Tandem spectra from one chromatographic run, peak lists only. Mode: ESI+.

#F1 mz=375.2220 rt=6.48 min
strong (>30%): 178.9644 193.0523 250.0918 336.1947 356.0645 357.0700 375.2195
medium (5-30%): 252.1845 270.8675 275.9683 316.2065 325.2490 337.1026 348.3284

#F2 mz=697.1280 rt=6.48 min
strong (>30%): 311.2924 695.4742
medium (5-30%): 221.0784 253.2754 273.1670 312.2935 312.3119 333.0848 594.9330 608.9913 609.9952 610.9996 695.5045 695.6060

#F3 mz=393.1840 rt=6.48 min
strong (>30%): 111.0453 133.0931 165.0710 170.9853 199.0199 204.1385 210.8838 233.8955 253.9032 254.8665 272.9040 312.8032 357.2682 367.1120

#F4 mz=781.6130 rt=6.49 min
strong (>30%): 73.0646 133.0836 233.1934 242.2851 305.2491 479.9706 501.1298 501.1488 510.1612 621.5791 653.4687 654.0004 721.5193 739.5541

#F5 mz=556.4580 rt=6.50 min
strong (>30%): 89.0599 133.0859 177.1130 371.2268
medium (5-30%): 90.0625 134.0895 221.1390 283.1703 327.1979 372.2273
weak (<5%): 239.1450 328.1980 373.2296

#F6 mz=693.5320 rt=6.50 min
strong (>30%): 352.2849
medium (5-30%): 129.0988 200.1201 284.1122 311.2921 311.3111 353.2883 355.1039 360.1451 411.3557 608.9818 678.7629

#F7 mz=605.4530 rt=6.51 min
strong (>30%): 177.1266 207.1017 263.1628
medium (5-30%): 87.0465 121.0683 163.0754 264.1666

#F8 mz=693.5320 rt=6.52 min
strong (>30%): 311.2962 352.2834
medium (5-30%): 59.0492 129.1033 201.1256 222.0916 266.2590 353.2853 411.3405 432.2154 482.4417 502.1349 507.3416 553.2487

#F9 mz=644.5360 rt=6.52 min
strong (>30%): 89.0587 133.0854 177.1091 459.2781
medium (5-30%): 89.0660 159.0803 177.1186 245.1092 371.2315 409.7744 445.2498 460.2922 481.1721 518.9499

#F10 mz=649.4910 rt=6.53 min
strong (>30%): 327.1713 491.2873 501.0386 557.3976 564.3912 583.3840
medium (5-30%): 201.1102 392.1357 429.1144 442.3257 483.2579 564.8828 603.2430 603.2777

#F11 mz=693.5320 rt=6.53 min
strong (>30%): 311.2927 352.2835
medium (5-30%): 95.0845 129.1019 221.0800 311.1515 315.0415 341.0223 353.2821 413.2977 598.2234 611.4033 658.6277 691.6177

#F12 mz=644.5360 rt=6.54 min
strong (>30%): 89.0608
medium (5-30%): 177.1097 183.0648 281.0437 284.0646 292.2473 293.2881 377.1255 435.2850 437.2944 460.2757 499.2485 538.9631 629.4467

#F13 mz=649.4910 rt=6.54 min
strong (>30%): 87.0421 89.0565 115.0882 133.0843 225.0981 229.1751 331.3266 352.2812 477.3130 501.7956 502.1316 549.9850 589.2942 609.4581

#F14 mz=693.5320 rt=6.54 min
strong (>30%): 311.2901 352.2841 411.3636
medium (5-30%): 292.2937 341.0203 393.3475 409.3351 413.3499 429.3568 468.4770 534.9879 535.2087 603.1106 608.9785

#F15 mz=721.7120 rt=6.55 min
strong (>30%): 380.3162
medium (5-30%): 381.3186 439.3865 440.3882 721.7173

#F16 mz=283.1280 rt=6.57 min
strong (>30%): 242.2485
medium (5-30%): 125.1254 130.0417 134.0914 146.9589 158.1063 199.8943 211.1262 221.1343 242.2712 243.2508 245.2113 247.2331 250.9688

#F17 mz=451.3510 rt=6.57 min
strong (>30%): 89.0626 133.0887 227.0568 239.1409 413.2667
medium (5-30%): 83.0482 104.0480 134.0914 150.0282 155.0707 298.1089 344.2394 369.4107 372.2991

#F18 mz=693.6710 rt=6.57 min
strong (>30%): 93.0698 240.1352 311.3017 352.2661 352.2883 411.3553 412.3669 501.3740 608.9803
medium (5-30%): 89.0616 308.2955 312.3006 655.3214 668.8699

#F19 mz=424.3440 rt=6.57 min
strong (>30%): 89.0600 133.0857 239.1474
medium (5-30%): 177.1130 195.1230 230.2412 302.7859 322.3551 356.9969 385.0412 385.1834 397.2654 397.3606 407.1480

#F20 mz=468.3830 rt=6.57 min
strong (>30%): 89.0605 133.0892 177.1126 283.1748
medium (5-30%): 134.0918 265.1650 284.1711 299.1141 325.0803 354.9258 450.3670 453.1690 466.5171 466.5404

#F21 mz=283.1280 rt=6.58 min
strong (>30%): 81.0692 172.8581 216.8888 221.8517 240.2295 242.2442 246.0818
medium (5-30%): 93.0751 112.9887 130.1629 134.9737 217.1582 243.8922 268.9745

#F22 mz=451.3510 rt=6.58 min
strong (>30%): 73.0432 89.0628 111.0424 133.0885 241.0300 371.1631 403.0034 406.2433 413.2689 434.2203 434.3724
medium (5-30%): 193.0357 226.9009 277.2111

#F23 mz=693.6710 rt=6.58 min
strong (>30%): 311.2949 352.2829 353.2873 411.3554 437.3930
medium (5-30%): 131.0769 261.2197 313.2774 393.3435 419.3153 442.0762 514.8613 648.2106 650.4384

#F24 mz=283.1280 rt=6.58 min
strong (>30%): 83.0834 215.8867 217.8831
medium (5-30%): 121.0659 175.1647 186.1360 190.0829 200.0907 212.0882 243.2575 243.2849 244.0156 265.2728 266.2985

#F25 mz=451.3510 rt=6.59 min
strong (>30%): 133.0832 155.0725 371.1643 411.1960 413.2513 413.2696
medium (5-30%): 89.0617 182.9846 212.0354 229.0293 292.2635 363.1676 414.2620 434.2195

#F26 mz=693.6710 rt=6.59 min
strong (>30%): 311.2946 350.2395
medium (5-30%): 129.0968 243.1720 264.2640 307.2357 352.2863 375.3348 381.3098 411.3207 411.3370 411.3608 551.4664 676.5986

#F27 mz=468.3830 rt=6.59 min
strong (>30%): 89.0611 133.0844 177.1144 283.1738 295.2395 411.4324 427.1812 428.1805 448.7798 453.1832
medium (5-30%): 133.0937 411.3913 452.3589 452.4724

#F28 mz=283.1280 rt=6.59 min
strong (>30%): 67.0518 200.8904 202.8605 241.9102
medium (5-30%): 93.0724 97.1050 114.0943 164.9771 190.8712 199.8554 210.0491 216.8851 220.8681 265.2008

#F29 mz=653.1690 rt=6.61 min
strong (>30%): 147.0659 281.0551 326.9614 415.0356 460.9465 461.9525 462.9597
medium (5-30%): 149.0422 221.0764 221.0898 355.0693 416.0388 475.0018 476.0119

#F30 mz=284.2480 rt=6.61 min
strong (>30%): 133.0881 137.9637 189.0889 206.0934 215.1337 217.8894 225.1625 231.1041 244.9952 245.1017 246.0033 268.9732
medium (5-30%): 160.1112 193.8709

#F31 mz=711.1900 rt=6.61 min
strong (>30%): 247.0971 268.0022 284.0539 348.7179 359.3645 543.2484 579.2531 663.5011
medium (5-30%): 83.0862 120.9648 173.1317 343.3395 417.1119 579.3464

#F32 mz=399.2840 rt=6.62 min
strong (>30%): 232.0766 283.2604 317.8056 329.1244 341.0219 342.0257 343.0071 343.0252 344.0251 359.1596 367.3390 385.2003
medium (5-30%): 185.1129 290.1363

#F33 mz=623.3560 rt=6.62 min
strong (>30%): 534.9618 535.9709 536.9696 583.3082
medium (5-30%): 134.1055 147.0632 155.0707 341.1866 363.3673 400.9870 537.1449 537.1943 537.9615 607.3447

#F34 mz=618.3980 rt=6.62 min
strong (>30%): 119.0919 121.0666 177.1276 191.1026 219.1383 277.1422 285.2175 310.1024 365.2063 387.2455 397.2135 416.6777 577.3743 583.5817

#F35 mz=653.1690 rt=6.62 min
strong (>30%): 147.0665 221.0846 281.0497 326.9675 415.0406 460.9469 461.9455 462.9497 475.0089
medium (5-30%): 207.0320 327.9637 341.0126 416.0301 417.0449

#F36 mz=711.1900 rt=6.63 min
strong (>30%): 139.1150 225.0728 273.7918 413.3200 475.0118 494.0587 521.0316 551.5027 606.4492 608.9677 673.3488 685.0181 695.0983 697.0322

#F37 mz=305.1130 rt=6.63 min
strong (>30%): 267.0017
medium (5-30%): 121.0960 156.8922 180.1528 184.8806 237.9910 263.0499 265.0240 265.0447 267.1271 268.0107 285.0030 287.1220 288.2708

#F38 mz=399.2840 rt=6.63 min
strong (>30%): 283.2674 326.9851 341.0159 342.0119 343.0084
medium (5-30%): 133.0842 186.1205 242.9967 291.1440 313.2105 342.2053 343.0232 344.0220 356.0740

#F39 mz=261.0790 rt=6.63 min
strong (>30%): 207.0311 223.0609
medium (5-30%): 149.1329 150.9199 161.0945 178.9649 181.9729 209.0044 219.1456 222.0558 225.0400 234.0980
weak (<5%): 134.9879 191.0029

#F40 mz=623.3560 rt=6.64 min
strong (>30%): 534.9748 535.9775
medium (5-30%): 142.1236 148.0651 207.0402 221.0877 326.2941 345.1880 391.1934 483.3846 536.9702 537.9832 554.5098 608.9792

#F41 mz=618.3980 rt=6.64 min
strong (>30%): 87.0381 87.0483 88.0523 93.0705 121.1065 138.1322 255.1764 263.1707 267.2299 291.2306 377.2210 588.1752 588.9354 602.4120

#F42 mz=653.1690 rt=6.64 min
strong (>30%): 147.0623 221.0830 281.0550 460.9553 461.9458 475.0026
medium (5-30%): 149.0363 222.0925 309.0953 326.9561 327.9657 415.0302 415.0479 462.9498

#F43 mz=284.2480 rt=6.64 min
strong (>30%): 173.1702 202.9754 242.2442 244.8733 256.2125 266.1888
medium (5-30%): 88.0814 184.8681 186.0237 216.8860 229.1934 230.1866 241.8978 243.2604

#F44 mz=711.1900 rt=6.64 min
strong (>30%): 73.0456 147.0650 309.0876 317.2262 415.0228 422.3163 450.3899 457.1960 535.1977 537.7489 608.9760 653.0742 693.2659 702.4062

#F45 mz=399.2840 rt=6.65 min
strong (>30%): 115.9638 273.7865 283.2598 317.8145 324.9798 339.3109 342.0308 355.1184 361.2855
medium (5-30%): 55.0582 193.0484 231.1043 342.2777 355.0676

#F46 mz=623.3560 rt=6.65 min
strong (>30%): 147.0535 197.1427 265.2727 313.0757 335.2380 403.9688 456.4472 462.9452 489.3600 535.9604 536.9495 538.9993 571.3117 610.9933

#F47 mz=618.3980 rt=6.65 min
strong (>30%): 174.0969 177.1347 208.0286 232.1135 263.1551 306.9832 324.0931 391.2516 452.7125 474.4781 577.1145 580.2649 580.9207 597.4053

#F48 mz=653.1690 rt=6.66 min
strong (>30%): 221.0865 242.2671 281.0529 282.0561 326.9684 341.0387 377.2255 415.0396 460.9538 462.9280 472.6636 473.1443 525.1370 549.0198

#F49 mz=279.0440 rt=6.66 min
strong (>30%): 201.0448
medium (5-30%): 69.0712 123.1138 137.9823 147.9976 149.1373 165.0626 193.0466 202.0512 223.0542 240.2285 245.2296 247.2431 265.2452

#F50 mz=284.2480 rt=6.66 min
strong (>30%): 161.1366 174.1316 175.8678 201.0036 201.0218 217.8790 228.2392 243.1960 245.2333 245.9828 269.1162 269.1880
medium (5-30%): 156.8596 228.1569

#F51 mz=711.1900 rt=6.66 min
strong (>30%): 117.0499 281.0404 299.2220 324.9694 326.9660 400.9884 439.3399 476.1686 534.9555 592.3234 608.9887 692.5870 693.1611 709.4255

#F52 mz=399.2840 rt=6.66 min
strong (>30%): 118.9626 283.2618 310.9171 316.7972 318.8012 325.2249 343.0082 358.3264 360.2453 362.2979
medium (5-30%): 266.1407 309.2295 342.0323 356.9771

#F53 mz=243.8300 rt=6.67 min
strong (>30%): 124.0876 207.0342 242.2849
medium (5-30%): 113.1013 118.0106 164.9299 182.0174 202.1208 202.2444 217.1046 228.1086 228.1653 230.0953 242.3016

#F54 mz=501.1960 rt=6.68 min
strong (>30%): 501.1908
medium (5-30%): 73.0464 400.9840 446.7671
weak (<5%): 247.1771 326.8813 345.0180 375.3317 399.2764 421.1494 455.3469 459.2814 461.3319 462.3178

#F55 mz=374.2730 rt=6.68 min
strong (>30%): 86.9723 255.2278 266.9960 267.9904 285.0135 301.2888 329.2503 335.2108 336.2509 336.3428 355.0636 355.0814 355.2793 366.9939

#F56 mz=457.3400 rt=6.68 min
strong (>30%): 133.0860 133.0952 236.1571 285.0867 411.1635 417.0463 420.2053 420.2292 441.3206
medium (5-30%): 251.1622 311.1111 340.2366 438.3813 442.3852

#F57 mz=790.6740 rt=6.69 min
strong (>30%): 87.0485 89.0611 133.0883 177.1129 221.1392 591.3550 591.3830
medium (5-30%): 175.0963 283.1690 415.2577 547.3229 591.3280 592.3495 774.5714

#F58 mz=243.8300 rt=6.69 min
strong (>30%): 242.2816
medium (5-30%): 93.0731 155.0651 161.9785 183.0111 201.1599 202.1141 207.0295 207.0411 215.1518 225.0821

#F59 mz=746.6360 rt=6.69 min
strong (>30%): 89.0601 133.0888 547.3308
medium (5-30%): 131.0671 133.0793 134.0869 177.1090 177.1180 327.2019 433.2872 503.3061 504.2832 504.3246 548.3292

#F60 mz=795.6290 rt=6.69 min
strong (>30%): 284.2657 327.1670 437.2253 588.4423
medium (5-30%): 269.2437 277.2226 367.2488 389.2289 423.2772 509.4433 524.9267 539.1188 607.5689 767.1080

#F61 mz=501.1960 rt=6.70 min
strong (>30%): 501.1939
medium (5-30%): 423.3658
weak (<5%): 87.1150 132.0648 133.0877 249.1499 379.7856 459.3470 460.9464 462.3354 463.2987 473.1549 474.1493 485.3564

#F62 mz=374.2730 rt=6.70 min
strong (>30%): 73.0493 137.1358 192.8571 250.8573 253.9648 267.0078 283.0383 287.0051 305.0623 335.2265 335.3227 357.0501 359.2856 374.2770

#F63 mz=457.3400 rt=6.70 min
strong (>30%): 133.0792 206.1228 285.0868 289.2637 317.0554 338.2208 341.4098 352.1931 399.9929 411.1635 412.1710 420.3454 438.4840 439.3584

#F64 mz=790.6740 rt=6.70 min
strong (>30%): 89.0605 133.0858 591.3511
medium (5-30%): 87.0430 87.0502 89.0542 133.0749 162.1199 221.1301 283.1674 451.4037 592.3599 596.9235 668.9752

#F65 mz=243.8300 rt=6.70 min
strong (>30%): 124.0871 242.2800
medium (5-30%): 105.0332 107.0620 127.0782 140.9591 176.9895 187.2256 219.0588 225.1509

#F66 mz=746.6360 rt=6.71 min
strong (>30%): 89.0610 133.0875 177.1116 547.3317
medium (5-30%): 87.0436 115.0598 134.0912 178.1198 221.1318 265.1611 415.2604 503.3108 504.3126 548.3297

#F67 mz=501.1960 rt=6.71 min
strong (>30%): 501.1913
medium (5-30%): 457.2813
weak (<5%): 89.0583 89.0671 282.9405 357.9465 400.9825 418.9749 423.0753 451.2932 459.3380 462.3369 463.5452 489.0546

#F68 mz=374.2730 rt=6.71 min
strong (>30%): 250.1661 267.0042 268.0001 268.9904 270.0063 287.9800 305.0601 333.2793 335.1845 339.0411 355.0522 355.0721 356.0656 356.0807

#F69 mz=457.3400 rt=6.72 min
strong (>30%): 89.0601 133.0880 177.1025 285.1004 385.1453 411.1566
medium (5-30%): 95.0812 134.0861 156.9965 233.1525 260.0744 328.2265 367.2552 371.2184

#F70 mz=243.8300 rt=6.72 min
strong (>30%): 114.9604 207.0369 242.2854
medium (5-30%): 58.0704 123.1136 155.0688 202.1048

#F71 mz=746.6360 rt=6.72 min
strong (>30%): 89.0595 133.0860 177.1141 547.3237
medium (5-30%): 87.0459 117.0968 134.0881 223.1590 283.1617 327.2079 459.2885 548.3200 548.3489 695.6011

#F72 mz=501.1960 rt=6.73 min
strong (>30%): 501.1920
medium (5-30%): 89.0596 385.1243
weak (<5%): 131.0369 243.1279 313.1790 376.7090 383.8480 407.2000 460.2106 460.9455 475.3600 486.5872 487.1822

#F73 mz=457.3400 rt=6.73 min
strong (>30%): 138.1306 155.0695
medium (5-30%): 89.0624 133.0877 172.0409 206.1557 252.0829 260.1266 302.1342 331.0509 396.0042 401.9901 415.0348 420.1979

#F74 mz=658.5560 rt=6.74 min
strong (>30%): 89.0614 133.0851 177.1114 459.2806
medium (5-30%): 57.0705 87.0451 134.0911 221.1425 327.1913 371.2277 415.2550 460.2814 461.2853 643.3672

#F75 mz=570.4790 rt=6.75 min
strong (>30%): 89.0605 133.0872 177.1133 371.2271
medium (5-30%): 134.0889 178.1150 221.1406 239.1497 283.1813 327.2012 372.2308
weak (<5%): 373.2409

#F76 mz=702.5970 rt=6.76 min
strong (>30%): 89.0615 133.0891 503.3060
medium (5-30%): 132.0675 200.0247 415.2577 416.2567 433.0233 459.2733 503.2827 503.3323 504.3070 604.2559 693.0274

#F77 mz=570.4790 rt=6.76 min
strong (>30%): 89.0609 133.0866 177.1124 371.2253
medium (5-30%): 134.0901 221.1380 239.1530 283.1762 327.2071 372.2316

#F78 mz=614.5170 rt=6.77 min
strong (>30%): 89.0602 133.0856 415.2533
medium (5-30%): 177.1129 221.1360 327.2005 328.2111 371.2289 416.2541
weak (<5%): 134.0888 417.2593

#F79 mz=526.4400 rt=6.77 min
strong (>30%): 89.0607 133.0872 177.1134 327.2021
medium (5-30%): 221.1402 239.1534 283.1746 328.2068 329.2010
weak (<5%): 87.0460 90.0640

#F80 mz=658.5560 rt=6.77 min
strong (>30%): 89.0587 133.0871 177.1121 459.2773
medium (5-30%): 134.0880 221.1439 377.3018 415.2513 460.2832
weak (<5%): 178.1046 239.1424 265.1543 377.3239 395.3302

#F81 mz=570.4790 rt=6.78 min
strong (>30%): 89.0602 133.0871 177.1126 371.2284
medium (5-30%): 221.1374 283.1754 327.2026 372.2280
weak (<5%): 87.0435 178.1155

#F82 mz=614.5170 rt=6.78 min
strong (>30%): 89.0611 133.0848 415.2530
medium (5-30%): 134.0926 177.1109 221.1376 327.2026 371.2267 416.2618
weak (<5%): 235.2443 239.1483

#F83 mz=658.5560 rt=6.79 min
strong (>30%): 89.0587 133.0854 177.1131 178.1101 328.1953 459.2784
medium (5-30%): 134.0796 134.0880 265.1791 281.0627 378.3130 431.3512 459.3088 460.2653

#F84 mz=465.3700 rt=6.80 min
strong (>30%): 89.0516 133.0845 134.0896 283.1808 423.3523 424.4397 425.3634 437.7495 455.8391
medium (5-30%): 123.1193 385.2194 386.1728 415.4968 425.0688

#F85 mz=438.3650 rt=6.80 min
strong (>30%): 89.0624 133.0856 239.1485
medium (5-30%): 177.1188 195.1218 221.1421 240.1519
weak (<5%): 177.1091

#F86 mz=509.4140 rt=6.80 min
strong (>30%): 89.0592 133.0859 177.1160 283.1736
medium (5-30%): 195.1159 212.9882 284.1771 348.1310 355.7589 371.3310 385.1284 402.9746 419.4023 430.0471

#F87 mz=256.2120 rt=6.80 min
strong (>30%): 109.0955 123.0801 134.9723 153.1375 186.9095 226.0453 228.0571

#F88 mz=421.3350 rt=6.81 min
strong (>30%): 89.0587 145.0997 177.1183 195.1143 378.1862
medium (5-30%): 67.0522 90.0666 133.0910 134.0817 205.0566 239.1460 297.7648 382.4081

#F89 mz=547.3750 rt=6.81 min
strong (>30%): 547.3792
medium (5-30%): 259.0942 306.9895 314.2722 371.2144 460.9514 487.3693 503.3207 504.3240 506.8953 509.3000 545.4081

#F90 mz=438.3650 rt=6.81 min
strong (>30%): 89.0612 133.0871 239.1477
medium (5-30%): 151.1000 177.1152 195.1209 240.1559 357.1526

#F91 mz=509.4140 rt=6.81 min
strong (>30%): 133.0858 177.1113 283.1734
medium (5-30%): 89.0572 119.0925 309.2378 351.3067 359.1386 401.9690 404.9896 426.1434 468.3286 491.0384 491.0826

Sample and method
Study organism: Lecanicillium psalliotae
Instrument: Xevo TQ MS
Study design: Pure cultures of the hyperparasitic fungus Lecanicillium psalliotae were grown on different solid substrates (oats, brown rice, white rice, coffee) to compare their metabolite profiles. Runs include blanks and a pooled QC.
Strain: H35
Title: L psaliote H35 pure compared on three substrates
